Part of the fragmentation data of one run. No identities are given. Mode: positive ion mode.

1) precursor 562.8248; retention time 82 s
344.1837[100]
455.2645[96]
342.1805[83]
472.2895[62]
217.1366[50]
555.3280[49]
245.1295[49]
427.2705[47]
358.2124[46]
227.1068[42]
199.1099[37]
456.2699[35]
171.1495[31]
292.1677[31]
229.1246[23]
343.1853[21]
326.1731[19]
486.2717[17]
473.2906[17]
454.2364[16]
218.1391[15]
428.2709[14]

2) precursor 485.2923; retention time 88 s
412.2851[100]
337.2529[47]
413.2733[39]
470.2831[26]
319.2432[26]
430.2968[15]
338.2563[10]
450.2253[9]
431.2960[8]
468.2463[8]
213.1680[8]
227.1516[8]
414.2798[7]
469.2579[7]
424.2484[7]
320.2436[7]
442.2633[6]
295.2091[6]

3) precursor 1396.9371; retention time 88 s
466.3177[100]
412.2860[71]
430.2959[53]
448.3056[24]
467.3199[24]
931.6264[23]
413.2882[20]
431.2974[15]
932.6287[12]
337.2558[8]
449.3093[8]
933.6292[4]
468.3235[3]
414.2907[3]
432.3013[2]
338.2582[2]

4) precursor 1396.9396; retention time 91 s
466.3180[100]
412.2874[86]
430.2968[51]
448.3066[29]
931.6281[28]
467.3210[26]
413.2884[20]
431.2995[17]
932.6302[14]
337.2552[9]
449.3091[8]
933.6320[5]
468.3214[3]
338.2574[2]
414.2914[2]
432.3005[2]

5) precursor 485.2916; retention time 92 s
412.2845[100]
413.2793[54]
337.2571[46]
319.2419[28]
470.2870[20]
430.2969[15]
338.2576[15]
468.2404[10]
209.1342[9]
442.2628[9]
414.2842[8]
450.2357[7]
241.1934[7]
320.2420[6]
431.2919[6]
213.1677[6]
440.2421[5]
471.2952[5]
227.1577[5]

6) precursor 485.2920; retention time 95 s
412.2869[100]
337.2525[48]
413.2676[31]
470.2794[31]
319.2465[30]
468.2373[22]

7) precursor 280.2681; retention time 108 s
280.2661[100]
262.2578[24]
263.2633[5]

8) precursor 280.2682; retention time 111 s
280.2665[100]
262.2577[19]
263.2569[4]
264.2673[1]

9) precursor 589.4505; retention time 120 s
326.1920[100]
328.1907[34]
327.1947[20]
589.4483[10]
329.1938[5]
264.2775[3]

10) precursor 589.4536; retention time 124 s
326.1930[100]
328.1908[39]
327.1955[17]
589.4460[7]
329.1956[6]
264.2798[3]

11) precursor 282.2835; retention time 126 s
282.2827[100]
264.2715[18]
265.2644[4]

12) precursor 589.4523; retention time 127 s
326.1921[100]
328.1905[38]
327.1933[19]
589.4473[9]
329.1932[7]
262.2555[4]

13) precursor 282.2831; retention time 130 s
282.2829[100]
264.2718[20]
265.2688[4]

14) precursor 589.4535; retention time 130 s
326.1916[100]
328.1906[41]
327.1955[22]
589.4506[10]
329.1936[8]

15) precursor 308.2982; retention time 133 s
308.2962[100]
290.2876[23]
291.2916[5]
264.2698[3]

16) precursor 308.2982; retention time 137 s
308.2971[100]
290.2882[16]
291.2906[5]
266.2858[4]

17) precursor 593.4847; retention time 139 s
593.4818[100]
328.2085[54]
330.2086[26]
329.2149[11]
326.1880[5]
266.2856[5]
300.1672[5]
335.1534[5]

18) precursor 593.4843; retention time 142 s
593.4814[100]
328.2076[81]
330.2033[23]
329.2098[20]
276.1372[6]
266.2893[5]
331.2137[4]
286.1573[4]

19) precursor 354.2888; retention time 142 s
264.2721[100]
265.2765[19]
266.2861[10]
352.3171[4]

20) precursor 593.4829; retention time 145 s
593.4821[100]
328.2074[73]
330.2033[24]
329.2067[13]
266.2828[8]
284.1442[7]
346.2152[5]
300.1748[5]

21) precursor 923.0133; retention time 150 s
923.0117[100]
789.9893[52]
677.9754[15]
565.9659[11]
678.9756[7]

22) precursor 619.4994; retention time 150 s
354.2227[100]
356.2221[29]
355.2263[15]
357.2264[5]

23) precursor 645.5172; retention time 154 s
354.2238[100]
356.2234[27]
355.2274[14]
357.2256[5]

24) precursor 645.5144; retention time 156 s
354.2235[100]
356.2202[34]
355.2239[22]
357.2245[5]

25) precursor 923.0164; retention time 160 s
923.0103[100]
789.9869[51]
677.9709[24]
565.9615[11]
790.9823[6]

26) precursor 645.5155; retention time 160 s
354.2222[100]
356.2198[32]
355.2252[22]
357.2196[5]
292.3038[3]

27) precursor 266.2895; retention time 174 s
266.2874[100]
264.2739[41]

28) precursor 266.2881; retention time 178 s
266.2878[100]
264.2716[35]

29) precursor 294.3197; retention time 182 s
294.3199[100]
292.3036[13]
236.2404[1]

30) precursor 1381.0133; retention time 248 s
549.4861[100]
550.4895[36]
690.5037[23]
691.5065[11]
551.4924[9]
692.5131[2]

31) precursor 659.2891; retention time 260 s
659.2867[100]
267.1283[15]
323.1906[13]
657.3686[11]
471.2358[10]
527.2913[6]
219.1820[4]

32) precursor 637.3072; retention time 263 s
581.2430[100]
337.0251[38]
582.2446[35]
637.3036[35]
525.1786[30]
393.0869[27]
469.1205[8]
583.2549[6]
338.0297[6]
394.0893[5]
239.0466[5]
526.1853[5]
470.1156[3]
395.0992[2]

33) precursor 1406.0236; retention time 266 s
549.4858[100]
575.5023[80]
550.4896[41]
712.4863[32]
576.5042[31]
690.5056[31]
713.4903[24]
716.5201[24]
691.5021[12]
577.5087[11]
717.5212[10]
551.4946[9]
714.4932[6]
669.4446[5]
718.5334[5]
571.4617[4]
692.5114[3]
572.4736[3]
552.5027[2]
670.4509[2]

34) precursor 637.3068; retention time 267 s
581.2422[100]
337.0259[42]
637.3049[35]
582.2451[33]
525.1791[31]
393.0869[24]
526.1846[10]
338.0329[6]
583.2468[6]
394.0953[5]
469.1194[5]
635.3965[4]
239.0470[4]

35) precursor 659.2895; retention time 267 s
659.2874[100]
657.3863[8]

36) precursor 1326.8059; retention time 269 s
549.4868[100]
550.4901[33]
690.5070[18]
551.4965[10]
691.5095[8]
692.5137[2]

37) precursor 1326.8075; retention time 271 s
549.4886[100]
550.4905[32]
690.5065[19]
551.4965[7]
691.5115[6]

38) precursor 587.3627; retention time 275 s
587.3593[100]
311.2961[8]

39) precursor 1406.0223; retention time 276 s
549.4861[100]
575.5025[91]
576.5053[34]
550.4889[31]
716.5222[31]
712.4910[27]
690.5035[22]
713.4926[18]
577.5116[12]
717.5265[9]
691.5161[9]
551.4981[7]
714.4899[5]
718.5239[4]
571.4682[4]
669.4518[4]
578.5237[3]
692.5134[2]

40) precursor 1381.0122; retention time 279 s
549.4855[100]
550.4892[34]
690.5043[24]
691.5079[12]
551.4956[8]
692.5104[3]

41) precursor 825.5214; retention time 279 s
825.5184[100]
311.2930[5]
312.3073[2]

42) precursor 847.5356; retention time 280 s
847.5305[100]
311.2961[14]

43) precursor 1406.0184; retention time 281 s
575.5018[100]
549.4842[98]
576.5027[42]
712.4861[38]
550.4871[36]
716.5220[29]
690.5045[26]
713.4905[16]
717.5209[15]
691.5065[11]
577.5126[11]
551.4933[9]
571.4680[5]
669.4399[4]
714.5031[4]
718.5328[3]
670.4495[3]
578.5168[3]
572.4773[3]
719.5342[3]
692.5085[2]
164.0104[2]

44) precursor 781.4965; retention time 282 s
781.4931[100]
311.2967[10]

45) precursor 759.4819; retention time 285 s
759.4783[100]
311.2968[6]

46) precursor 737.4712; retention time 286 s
737.4643[100]
563.5004[9]
734.4713[7]
597.4755[6]
311.2971[6]
575.5023[6]
735.4725[5]
695.4536[5]
598.4890[3]
478.2333[2]
564.5041[2]
595.3234[2]
164.0144[2]
696.4680[2]

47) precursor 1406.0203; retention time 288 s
549.4861[100]
575.5022[89]
712.4869[43]
550.4881[37]
576.5038[35]
690.5038[24]
716.5223[24]
713.4934[21]
691.5087[13]
577.5069[13]
717.5278[12]
714.4968[6]
669.4458[6]
551.4902[5]
718.5264[5]
571.4675[5]
572.4729[5]
692.5204[4]
280.2647[3]
164.0092[3]
578.5292[2]
563.5035[2]

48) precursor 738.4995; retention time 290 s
563.5074[100]
597.4898[72]
575.5007[69]
695.4570[63]
564.5089[59]
735.4641[53]
311.2963[51]
734.4648[43]
576.5026[36]
598.4931[35]
696.4575[31]

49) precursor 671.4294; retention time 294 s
671.4227[100]
311.2979[6]
669.3607[5]

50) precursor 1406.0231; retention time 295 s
549.4852[100]
575.5001[94]
576.5051[39]
550.4886[36]
712.4866[33]
716.5198[29]
690.5022[25]
713.4929[18]
691.5042[14]
717.5229[13]
577.5109[10]
551.4946[7]
714.4818[7]
669.4446[6]
718.5226[6]
571.4658[5]
578.5215[5]
280.2639[3]
692.5115[3]
572.4692[3]
552.4943[2]
670.4446[2]

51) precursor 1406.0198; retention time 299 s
549.4849[100]
575.5013[93]
576.5026[49]
550.4905[42]
716.5205[30]
712.4844[30]
690.5052[29]
713.4942[15]
691.5056[15]
577.5145[13]
717.5229[12]
551.4950[11]
571.4698[6]
669.4498[5]
692.5154[4]
714.4899[4]
718.5266[4]
311.2573[3]
572.4646[3]
578.5092[3]
670.4432[2]
280.2673[2]

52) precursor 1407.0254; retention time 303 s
575.5022[100]
549.4866[90]
550.4898[40]
576.5056[30]
716.5222[24]
690.5052[22]
712.4872[19]
717.5239[11]
577.5124[10]
691.5121[10]
713.4936[7]
551.4948[7]
714.4952[6]
669.4470[3]
571.4651[3]
718.5211[3]
692.5152[3]
719.5341[3]
578.5156[3]
280.2641[2]
313.2753[2]

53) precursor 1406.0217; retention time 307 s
549.4877[100]
575.5027[94]
550.4893[36]
576.5076[33]
712.4897[29]
716.5228[26]
690.5018[21]
713.4907[15]
577.5119[14]
717.5219[13]
691.5104[11]
551.4974[7]
714.4935[5]
692.5101[4]
718.5331[4]
311.2614[4]
578.5243[4]
313.2723[3]
552.4951[3]
280.2667[3]
571.4738[3]
719.5421[2]

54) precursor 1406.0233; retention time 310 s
549.4852[100]
575.5002[91]
550.4900[38]
576.5045[37]
690.5055[27]
712.4863[27]
716.5201[25]
713.4886[15]
577.5134[14]
691.5066[14]
717.5231[12]
551.4974[10]
714.4929[6]
571.4680[5]
669.4439[4]
718.5331[4]
578.5178[4]
692.5019[3]
280.2638[3]
670.4446[3]
693.5258[2]
719.5305[2]

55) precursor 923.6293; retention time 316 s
922.0103[100]
923.6202[24]
789.9879[6]
677.9762[6]
565.9651[4]
921.5729[2]

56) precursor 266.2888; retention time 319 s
266.2879[100]
264.2725[49]

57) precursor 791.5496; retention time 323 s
791.5490[100]
789.4963[13]
789.9938[9]
788.9812[7]
549.4880[5]

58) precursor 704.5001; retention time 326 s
563.4841[100]
704.4978[98]
564.4896[48]
547.4714[20]
251.1999[19]
701.3984[18]
313.2756[12]
565.4830[11]
701.9362[10]
561.4869[9]
702.4180[9]
294.2740[6]

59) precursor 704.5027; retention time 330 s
563.4830[100]
704.4958[58]
564.4886[42]
251.2038[14]
702.4141[13]
701.4180[12]
701.9451[11]
313.2809[10]
565.4977[8]
547.4729[7]

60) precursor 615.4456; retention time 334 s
615.4429[100]
613.3466[17]
329.2358[3]
613.5604[3]
348.2936[3]
350.3024[2]

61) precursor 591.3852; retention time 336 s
591.3853[100]
479.2592[14]
588.5490[6]
311.2963[6]
589.4144[5]

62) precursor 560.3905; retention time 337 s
560.3922[100]
558.3719[44]
448.2657[17]
503.3266[9]
451.2283[8]
197.0863[8]
447.2504[7]
500.3665[7]
278.2843[6]
449.2724[6]
446.2464[5]
179.0690[5]
276.2715[5]
391.2120[4]
504.3372[4]

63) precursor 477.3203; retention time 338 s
477.3182[100]
365.1943[21]
311.2964[3]

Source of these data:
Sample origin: Pseudomonas fluorescens
Instrument: micrOTOF-Q II
Material: bacterial culture extract
Method: micrOTOF-Q II
Project: 370 UK Pseudomonas
